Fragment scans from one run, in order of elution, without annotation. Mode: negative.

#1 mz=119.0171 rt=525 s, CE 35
            mz  Intensity [%]
       59.0136            100

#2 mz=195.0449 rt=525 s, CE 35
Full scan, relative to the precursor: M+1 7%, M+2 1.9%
            mz  Intensity [%]
      195.0446              5
      176.9356              5
      114.0273             17
      113.0211             24
      112.0148             10
       96.9694            100
       89.0211             17
       88.0481              8
       88.0148              8
       78.9588             74

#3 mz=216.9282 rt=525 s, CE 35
            mz  Intensity [%]
      198.9177              5
       96.9694            100
       78.9588             94
       59.0136              4

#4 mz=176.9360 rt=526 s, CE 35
            mz  Intensity [%]
      176.9358              8
      158.9253             15
       78.9589            100

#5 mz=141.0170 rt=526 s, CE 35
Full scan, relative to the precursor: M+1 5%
            mz  Intensity [%]
       59.0135            100

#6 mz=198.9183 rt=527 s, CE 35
            mz  Intensity [%]
       78.9587            100

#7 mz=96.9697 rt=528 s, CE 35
            mz  Intensity [%]
       96.9693              8
       78.9587            100

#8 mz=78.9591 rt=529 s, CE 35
            mz  Intensity [%]
       78.9587            100
       62.9638              4

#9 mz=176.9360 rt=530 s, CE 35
            mz  Intensity [%]
      176.9356              9
      158.9251             16
       78.9588            100

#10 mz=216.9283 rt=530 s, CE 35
            mz  Intensity [%]
      198.9174              5
       96.9693            100
       78.9587             92

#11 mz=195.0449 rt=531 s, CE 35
            mz  Intensity [%]
      195.0446             60
      176.9359            100
      158.9251             25

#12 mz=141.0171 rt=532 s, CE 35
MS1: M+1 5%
            mz  Intensity [%]
       59.0135            100

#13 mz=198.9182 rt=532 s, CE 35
            mz  Intensity [%]
       78.9588            100

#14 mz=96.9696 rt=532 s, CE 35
            mz  Intensity [%]
       96.9693              8
       78.9587            100

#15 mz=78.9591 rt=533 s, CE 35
            mz  Intensity [%]
       78.9588            100
       62.9639              4

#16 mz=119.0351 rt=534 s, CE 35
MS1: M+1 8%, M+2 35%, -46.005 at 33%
            mz  Intensity [%]
       59.0135            100

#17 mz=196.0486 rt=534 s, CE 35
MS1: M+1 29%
            mz  Intensity [%]
      196.0477             30
      115.0305             85
      114.0242            100
      113.0179             38
       96.9692             27
       90.0243             47
       89.0513             35
       89.0210             43
       88.0147             24
       78.9587             54

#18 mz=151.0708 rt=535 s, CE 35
            mz  Intensity [%]
      151.0705             39
      136.0165              4
      123.0561              4
      109.0406              4
      107.0499              3
      106.0773             96
       89.0212              4
       88.0667            100
       86.0511             39
       59.0135              7

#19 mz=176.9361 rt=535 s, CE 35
            mz  Intensity [%]
      176.9354             10
      158.9249             16
       78.9587            100

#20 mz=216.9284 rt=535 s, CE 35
            mz  Intensity [%]
      198.9176              6
       96.9693            100
       78.9587             89
       59.0135              4

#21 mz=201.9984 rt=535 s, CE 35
            mz  Intensity [%]
      158.9249             50
      149.7956             46
      149.6519             47
      149.6317             70
      149.6208             64
      108.9513             47
      107.7265             51
       62.5465             46
       59.0136            100
       52.2824             49

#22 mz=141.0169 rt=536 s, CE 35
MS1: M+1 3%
            mz  Intensity [%]
       59.0135            100

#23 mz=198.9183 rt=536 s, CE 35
            mz  Intensity [%]
       78.9587            100
       59.0135              3

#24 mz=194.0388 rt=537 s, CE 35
            mz  Intensity [%]
      176.9357              4
      158.9251              5
      114.0273              5
      113.0211             17
      112.0148             13
       96.9693            100
       89.0211              7
       88.0481              5
       88.0148             10
       78.9588             69

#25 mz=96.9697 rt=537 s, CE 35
            mz  Intensity [%]
       96.9693              8
       78.9587            100

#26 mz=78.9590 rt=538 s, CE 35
            mz  Intensity [%]
       78.9587            100
       62.9638              4

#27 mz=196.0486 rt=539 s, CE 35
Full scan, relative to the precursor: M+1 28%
            mz  Intensity [%]
      196.0478             27
      115.0305             69
      114.0242            100
      113.0180             31
       96.9692             19
       90.0244             38
       89.0513             23
       89.0211             37
       88.0147             19
       78.9587             31

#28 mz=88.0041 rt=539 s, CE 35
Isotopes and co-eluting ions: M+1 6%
            mz  Intensity [%]
       88.0037            100
       74.0957             31
       67.7616             30
       50.7147             60

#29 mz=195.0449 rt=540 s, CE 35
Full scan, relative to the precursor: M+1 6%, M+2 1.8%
            mz  Intensity [%]
      195.0446              7
      114.0273             23
      113.0210             34
      112.0148             13
       96.9693            100
       89.0543              5
       89.0211             23
       88.0481             11
       88.0148             10
       78.9588             73

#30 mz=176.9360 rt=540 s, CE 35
            mz  Intensity [%]
      176.9357              9
      158.9252             15
       78.9589            100

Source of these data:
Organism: Homo sapiens
Acquired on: Thermo Orbitrap Fusion Lumos Tribrid
Study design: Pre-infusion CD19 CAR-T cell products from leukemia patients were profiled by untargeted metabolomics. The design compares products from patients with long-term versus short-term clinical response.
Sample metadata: clinical group: leukemia; material: pre-infusion CD19 CAR-T cells; method: HILIC negative mode; outcome: Long term responders; sample source: CAR-T cells
Title: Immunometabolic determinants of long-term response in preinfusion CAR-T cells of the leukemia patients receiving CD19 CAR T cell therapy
